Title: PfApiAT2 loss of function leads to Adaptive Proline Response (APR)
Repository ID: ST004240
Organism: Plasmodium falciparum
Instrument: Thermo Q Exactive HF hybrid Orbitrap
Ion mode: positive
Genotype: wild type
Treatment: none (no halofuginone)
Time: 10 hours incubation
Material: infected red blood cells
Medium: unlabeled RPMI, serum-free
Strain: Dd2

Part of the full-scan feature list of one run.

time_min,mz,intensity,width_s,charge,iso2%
9.67,123.056,1.3e6,2,-,-
9.67,186.213,5.1e5,10,-,-
9.68,102.128,1.0e6,2,-,-
9.70,102.128,1.1e6,4,-,-
9.70,123.056,8.2e5,3,-,-
9.70,298.150,2.4e5,4,-,-
9.71,187.218,2.6e5,3,-,-
9.72,141.066,3.1e5,6,-,-
9.74,104.107,7.0e5,26,-,-
9.74,163.133,1.8e6,8,-,-
9.74,84.960,7.2e5,22,-,-
9.74,186.230,5.8e5,56,-,-
9.75,75.100,5.9e5,13,-,-
9.75,186.215,4.4e5,4,-,-
9.75,187.218,2.6e5,3,-,-
9.75,234.144,2.5e5,5,-,-
9.77,186.213,5.0e5,17,-,-
9.77,187.218,2.2e5,1,-,-
9.79,167.013,1.1e6,26,-,-
9.80,125.986,1.8e6,3,-,-
9.80,187.218,2.5e5,3,1,-
9.81,434.948,2.6e5,6,-,-
9.82,643.405,2.9e5,5,2,-
9.83,124.087,8.7e5,12,-,-
9.85,125.986,1.9e6,5,-,-
9.85,163.133,1.8e6,8,-,-
9.85,235.184,6.1e5,5,1,-
9.86,187.218,2.5e5,2,-,-
9.86,408.130,3.0e5,13,-,-
9.86,161.128,2.7e5,4,-,-
9.87,72.081,1.8e6,4,-,-
9.90,266.109,4.6e5,5,-,-
9.91,123.075,7.5e5,5,-,-
9.91,187.218,2.6e5,5,-,-
9.91,156.149,2.3e5,2,-,-
9.91,219.134,5.0e5,4,-,-
9.92,72.081,1.5e6,2,-,-
9.93,125.986,1.6e6,3,-,-
9.93,124.087,8.0e5,4,-,-
9.93,262.139,3.7e5,7,-,-
9.94,186.213,5.6e5,11,-,-
9.94,216.096,2.4e5,22,-,-
9.95,215.089,2.6e5,5,-,-
9.96,72.081,1.3e6,3,-,-
9.96,163.133,1.6e6,2,-,-
9.97,186.214,5.4e5,10,-,-
9.97,187.218,2.6e5,3,-,-
9.97,239.139,4.9e5,6,-,-
9.99,262.644,3.4e5,5,2,-
9.99,118.086,2.2e6,2,-,-
9.99,131.162,6.3e5,6,-,-
10.00,296.045,2.4e5,59,-,-
10.00,665.418,3.1e5,6,-,-
10.01,75.100,5.5e5,9,-,-
10.01,449.623,4.1e5,6,3,-
10.01,125.986,1.6e6,7,-,-
10.01,72.081,1.4e6,3,-,-
10.01,124.087,8.2e5,9,-,-
10.01,143.997,4.9e5,28,-,-
10.01,275.207,4.8e5,4,1,-
10.01,186.213,4.6e5,3,-,-
10.01,83.060,4.2e5,34,-,-
10.01,187.218,2.4e5,3,-,-
10.01,337.678,2.4e5,3,-,-
10.02,163.133,1.9e6,4,-,-
10.02,171.149,8.5e5,11,1,-
10.03,665.920,2.6e5,5,2,-
10.03,362.758,4.4e5,5,-,-
10.04,144.982,9.7e5,15,-,-
10.05,102.128,1.0e6,14,-,-
10.05,186.213,5.6e5,5,-,-
10.05,72.081,1.1e6,2,-,-
10.07,118.086,2.3e6,8,-,-
10.09,84.960,5.6e5,2,-,-
10.09,223.634,5.4e5,4,2,-
10.10,187.218,2.5e5,5,-,-
10.11,125.986,1.5e6,9,-,-
10.11,123.056,4.9e5,18,-,-
10.12,244.111,2.2e5,5,1,-
10.13,75.100,4.5e5,2,-,-
10.15,118.086,2.0e6,2,-,-
10.16,124.087,7.4e5,6,-,-
10.16,186.213,5.2e5,8,-,-
10.16,118.086,2.2e6,1,-,-
10.17,187.218,2.7e5,4,-,-
10.18,84.960,5.5e5,91,-,-
10.18,72.081,1.1e6,9,-,-
10.19,186.214,4.7e5,7,-,-
10.19,464.299,5.2e5,5,-,-
10.19,687.932,2.4e5,5,-,-
10.21,464.633,3.4e5,6,-,-
10.21,687.431,3.0e5,5,-,-
10.21,324.212,2.7e5,11,-,-
10.22,114.092,3.9e5,132,-,-
10.23,144.982,8.4e5,20,-,-
10.23,124.087,6.9e5,2,-,-
10.23,186.213,5.9e5,7,-,-
10.23,215.618,3.5e5,5,2,-
10.23,125.987,1.2e6,2,-,-
10.23,309.228,3.2e5,5,1,-
10.23,187.218,2.4e5,2,-,-
10.24,72.081,7.4e5,13,-,-
10.25,362.758,2.8e5,4,-,-
10.25,253.129,2.2e5,3,1,-
10.26,167.013,8.0e5,56,-,-
10.27,216.096,2.2e5,13,-,-
10.28,187.218,2.4e5,3,-,-
10.30,186.214,5.1e5,8,-,-
10.30,122.587,4.3e5,4,-,-
10.30,187.218,2.5e5,2,1,-
10.33,118.087,2.0e6,2,-,-
10.33,125.986,1.4e6,4,-,-
10.33,158.154,3.9e5,60,-,-
10.34,163.133,1.8e6,24,-,-
10.34,118.065,8.1e5,13,-,-
10.34,75.100,5.4e5,5,-,-
10.34,186.213,4.8e5,7,-,-
10.36,384.771,4.4e5,4,1,-
10.37,355.154,9.1e5,7,-,-
10.38,375.223,2.3e5,4,-,-
10.38,709.444,3.0e5,5,-,-
10.39,479.309,4.2e5,6,3,-
10.39,156.149,3.1e5,6,-,-
10.39,215.089,3.0e5,10,-,-
10.40,118.086,2.2e6,2,-,-
10.40,188.115,7.9e5,4,2,-
10.40,124.087,6.4e5,3,-,-
10.40,400.148,2.3e5,7,-,-
10.40,478.974,6.0e5,6,-,-
10.42,186.213,5.3e5,5,-,-
10.42,83.060,3.9e5,12,-,-
10.42,709.945,2.2e5,6,-,-
10.43,399.144,1.5e6,7,-,-
10.43,125.986,1.4e6,7,-,-
10.43,124.087,6.1e5,2,-,-
10.43,187.218,2.9e5,8,-,-
10.46,118.086,2.1e6,3,-,-
10.46,175.144,8.9e5,3,1,-
10.47,124.087,6.8e5,7,-,-
10.47,187.218,2.4e5,2,-,-
10.48,125.987,1.2e6,1,-,-
10.48,102.128,9.6e5,7,-,-
10.48,186.214,4.7e5,3,-,-
10.49,118.086,2.1e6,7,1,-
10.49,351.205,5.1e5,4,1,-
10.49,252.144,4.5e5,5,1,-
10.52,220.105,5.3e5,5,-,-
10.52,154.134,6.6e5,4,1,-
10.52,131.162,6.6e5,47,1,-
10.52,186.214,4.6e5,3,-,-
10.52,187.218,2.6e5,3,-,-
10.52,163.133,1.9e6,6,-,-
10.52,186.230,5.2e5,13,-,-
10.52,236.079,4.4e5,4,-,-
10.52,129.139,3.6e5,39,-,-
10.55,75.100,5.2e5,5,-,-
10.56,186.213,5.0e5,7,-,-
10.56,214.079,4.1e5,71,-,-
10.56,147.076,2.9e5,60,-,-
10.56,187.218,2.5e5,2,-,-
10.58,124.087,6.9e5,3,-,-
10.58,118.087,1.9e6,2,-,-
10.58,163.133,1.8e6,11,-,-
10.58,384.771,5.7e5,5,2,-
10.59,144.982,7.8e5,10,-,-
10.60,125.986,1.2e6,5,-,-
10.60,493.650,7.8e5,6,3,-
10.60,188.228,6.7e5,329,-,-
10.60,149.023,3.5e5,101,-,-
10.61,280.091,1.3e6,4,1,-
10.61,104.107,1.3e6,6,-,-
10.61,186.230,4.9e5,11,-,-
10.62,113.107,1.7e6,3,-,-
10.62,72.081,1.1e6,3,-,-
10.62,247.212,7.5e5,4,1,-
10.62,731.457,2.3e5,5,2,-
10.62,186.233,2.3e5,6,-,-
10.64,112.112,1.5e6,2,-,-
10.64,72.081,2.1e6,2,-,-
10.65,112.112,2.2e6,1,-,-
10.65,118.086,1.4e6,3,-,-
10.65,124.087,6.3e5,26,-,-
10.65,197.173,2.5e5,132,-,-
10.66,215.088,2.6e5,6,-,-
10.68,125.986,1.4e6,13,-,-
10.68,186.213,5.6e5,12,-,-
10.69,130.142,1.5e6,1,-,-
10.70,187.218,2.6e5,5,-,-
10.71,75.092,1.2e6,6,-,-
10.71,203.223,1.1e6,9,1,-
10.71,84.081,4.1e5,13,-,-
10.72,217.107,5.5e5,285,-,-
10.73,185.116,2.6e5,4,-,-
10.73,216.093,2.3e5,8,-,-
10.73,146.170,1.6e6,7,-,-
10.73,146.174,5.5e5,9,-,-
10.74,168.147,1.4e6,9,-,-
10.74,249.184,2.9e5,25,-,-
10.74,75.092,9.3e5,3,-,-
10.74,187.218,3.3e5,6,-,-
10.74,230.117,3.2e5,9,-,-
10.74,73.084,3.0e5,6,-,-
10.74,130.136,2.4e5,9,-,-
10.74,146.119,2.2e5,13,-,-
10.76,347.228,2.2e5,6,-,-
10.77,186.230,4.6e5,2,-,-
10.77,130.142,1.7e6,13,-,-
10.77,159.969,2.5e5,63,-,-
10.77,89.060,2.3e5,24,-,-
10.77,163.133,1.7e6,3,-,-
10.77,118.065,8.0e5,93,-,-
10.77,186.214,5.1e5,13,-,-
10.78,160.181,8.2e5,8,-,-
10.78,83.060,4.4e5,44,-,-
10.78,208.087,3.4e5,10,-,-
10.78,215.089,2.7e5,1,-,-
10.79,118.086,1.4e6,6,-,-
10.80,146.172,1.2e6,4,-,-
10.80,508.660,4.7e5,5,-,-
10.80,186.230,4.6e5,7,-,-
10.80,289.158,3.8e5,3,-,-
10.80,203.186,2.9e5,7,-,-
10.80,753.469,2.4e5,6,2,-
10.81,186.213,4.6e5,6,-,-
10.81,619.018,3.4e5,4,3,-
10.81,508.994,2.7e5,6,-,-
10.82,508.325,6.6e5,6,-,-
10.85,186.213,5.7e5,7,-,-
10.85,216.096,2.4e5,6,-,-
10.86,215.089,2.9e5,2,-,-
10.86,125.986,1.2e6,1,-,-
10.86,146.160,1.2e6,3,-,-
10.89,118.086,1.4e6,7,-,-
10.89,186.213,4.7e5,5,-,-
10.90,186.230,4.3e5,5,-,-
10.90,187.218,2.7e5,4,-,-
10.90,214.081,3.8e5,11,-,-
10.91,215.089,3.2e5,11,-,-
10.92,236.168,3.0e5,5,-,-
10.93,187.218,2.8e5,2,-,-
10.95,125.986,1.3e6,8,-,-
10.95,186.229,5.0e5,9,-,-
10.95,186.213,5.0e5,5,-,-
10.96,186.213,4.3e5,5,-,-
10.97,321.700,1.2e6,5,-,-
10.97,214.100,4.0e5,49,-,-
10.98,130.142,6.1e5,2,-,-
10.99,163.133,1.6e6,2,-,-
10.99,322.201,5.1e5,4,-,-
10.99,89.060,2.3e5,32,-,-
10.99,102.128,9.7e5,84,-,-
11.00,293.189,5.5e5,5,2,-
11.00,775.985,2.3e5,1,-,-
11.01,775.482,2.2e5,5,-,-
11.02,112.112,2.4e6,1,-,-
11.02,186.213,4.8e5,5,-,-
11.02,107.070,3.9e5,162,-,-
11.03,163.133,1.7e6,49,-,-
11.03,118.086,1.5e6,2,-,-
11.03,125.986,1.4e6,2,-,-
11.03,123.595,6.8e5,5,-,-
11.03,523.335,5.2e5,5,-,-
11.03,146.159,8.1e5,10,-,-
11.04,523.001,6.5e5,6,1,-
11.04,523.670,3.3e5,3,-,-
11.05,124.087,5.6e5,12,-,-
11.05,148.171,2.7e5,1,-,-
11.06,125.986,1.2e6,3,1,-
11.06,203.219,2.4e5,12,-,-
11.07,112.112,2.1e6,4,-,-
11.07,186.213,5.1e5,5,-,-
11.07,118.086,1.5e6,2,-,-
11.07,146.160,7.7e5,4,-,-
11.08,72.081,1.8e6,2,-,-
11.09,75.100,5.2e5,42,-,-
11.10,118.086,1.4e6,1,-,-
11.11,186.213,4.9e5,2,-,-
11.13,214.079,4.3e5,41,-,-
11.14,112.112,2.1e6,6,-,-
11.14,184.064,8.5e5,5,-,-
11.14,146.159,7.6e5,6,-,-
11.14,186.213,5.5e5,6,-,-
11.15,125.986,1.3e6,34,-,-
11.15,186.230,5.2e5,13,-,-
11.15,205.155,2.2e5,7,-,-
11.16,146.981,2.1e5,2,-,-
11.17,72.081,2.2e6,4,-,-
11.17,245.233,3.1e5,7,-,-
11.17,77.037,2.2e5,3,-,-
11.19,184.064,1.8e6,3,-,-
11.19,184.056,3.1e5,6,-,-
11.20,86.096,2.4e5,2,-,-
11.21,329.230,1.0e6,12,-,-
11.21,207.058,8.4e5,14,-,-
11.21,484.276,9.4e5,6,1,-
11.21,184.058,4.4e5,6,-,-
11.21,369.143,2.6e5,9,-,-
11.22,184.082,2.0e6,16,-,-
11.22,146.159,5.3e5,3,-,-
11.22,297.588,2.2e5,5,-,-
11.22,222.029,8.3e5,15,-,-
11.22,184.359,2.4e5,14,-,-
11.22,283.997,2.2e5,4,-,-
11.22,243.121,2.2e5,2,-,-
11.22,184.080,1.8e6,5,-,-
11.22,286.036,3.1e5,9,-,-
11.22,538.344,2.2e5,7,-,-
11.23,212.052,3.2e5,10,-,-
11.24,368.142,1.4e6,11,-,-
11.24,104.107,1.1e6,12,-,-
11.24,550.205,6.1e5,7,-,-
11.24,537.676,5.8e5,3,-,-
11.24,214.100,3.2e5,2,-,-
11.25,268.025,3.1e5,17,-,-
11.25,77.038,2.2e5,6,-,-
11.26,183.791,2.3e5,15,-,-
11.26,185.070,1.1e6,14,-,-
11.26,146.982,6.3e5,11,-,-
11.26,125.000,6.1e5,14,-,-
11.26,203.046,5.6e5,8,-,-
11.26,228.037,5.4e5,16,-,-
11.26,538.011,4.8e5,4,-,-
11.26,214.079,4.0e5,10,-,-
11.26,411.102,2.6e5,12,-,-
11.26,572.186,6.2e5,10,-,-
11.26,294.579,2.9e5,9,-,-
11.26,216.096,2.8e5,28,-,-
11.27,86.096,2.6e5,4,-,-
11.29,146.159,5.4e5,6,-,-
11.29,186.213,5.2e5,9,-,-
11.29,305.570,2.6e5,3,-,-
11.29,405.094,2.4e5,10,-,-
11.30,160.023,3.8e5,179,-,-
11.30,187.218,3.3e5,26,-,-
11.30,262.050,2.8e5,10,-,-
11.31,72.081,1.7e6,6,-,-
11.31,184.083,1.6e6,1,-,-
11.31,112.112,1.5e6,6,-,-
11.31,186.231,4.1e5,2,-,-
11.31,86.096,3.0e5,2,-,-
11.31,298.187,2.3e5,7,-,-
11.33,72.081,1.7e6,1,-,-
11.33,86.096,3.1e5,1,-,-
11.33,184.092,2.3e5,8,-,-
11.34,112.112,1.7e6,5,-,-
11.34,75.092,3.6e5,18,-,-
11.35,214.100,3.6e5,3,-,-
11.35,146.159,5.1e5,5,-,-
11.36,86.096,2.3e5,3,-,-
11.36,186.214,5.6e5,11,-,-
11.37,72.081,1.7e6,2,-,-
11.38,146.982,3.9e5,4,-,-
11.39,129.102,9.2e5,6,-,-
11.39,146.159,4.8e5,5,-,-
11.40,124.087,4.7e5,10,-,-
11.42,72.081,1.6e6,3,-,-
11.42,146.159,5.5e5,6,-,-
11.42,186.213,5.2e5,7,-,-
11.42,214.079,4.0e5,19,-,-
11.43,159.969,3.0e5,15,-,-
11.45,190.156,2.9e5,5,-,-
11.46,118.086,1.4e6,1,-,-
11.46,130.086,9.6e5,5,1,-
11.47,552.352,4.7e5,6,3,-
11.48,186.213,5.4e5,9,-,-
11.48,214.081,3.2e5,6,-,-
11.49,161.165,5.5e5,10,-,-
11.49,146.159,5.0e5,7,-,-
11.50,214.647,4.8e5,5,2,-
11.50,553.020,2.5e5,2,-,-
11.51,72.081,1.6e6,4,-,-
11.51,118.086,1.4e6,3,-,-
11.52,107.070,3.8e5,65,-,-
11.52,187.218,2.5e5,1,-,-
11.54,146.154,2.5e5,15,-,-
11.55,75.092,2.4e5,2,-,-
11.57,112.112,1.3e6,2,-,-
11.57,118.086,1.3e6,2,-,-
11.57,187.218,2.7e5,2,-,-
11.57,186.233,2.2e5,15,-,-
11.60,118.086,1.4e6,3,-,-
11.60,186.230,5.3e5,36,-,-
11.60,187.218,2.6e5,4,-,-
11.61,216.096,2.2e5,3,-,-
11.62,72.081,1.5e6,2,-,-
11.62,112.112,1.3e6,9,-,-
11.62,186.213,5.6e5,20,-,-
11.63,252.163,1.5e6,5,2,-
11.63,114.092,4.1e5,200,-,-
11.65,72.081,1.4e6,3,-,-
11.65,124.087,5.2e5,28,-,-
11.65,125.986,1.0e6,5,-,-
11.65,146.159,4.0e5,6,-,-
11.67,84.960,4.9e5,137,-,-
11.68,229.154,2.4e5,5,-,-
11.69,179.627,2.4e5,6,-,-
11.70,186.214,4.3e5,3,1,-
11.70,359.256,2.5e5,6,-,-
11.70,567.361,4.0e5,6,-,-
11.71,146.159,3.9e5,6,-,-
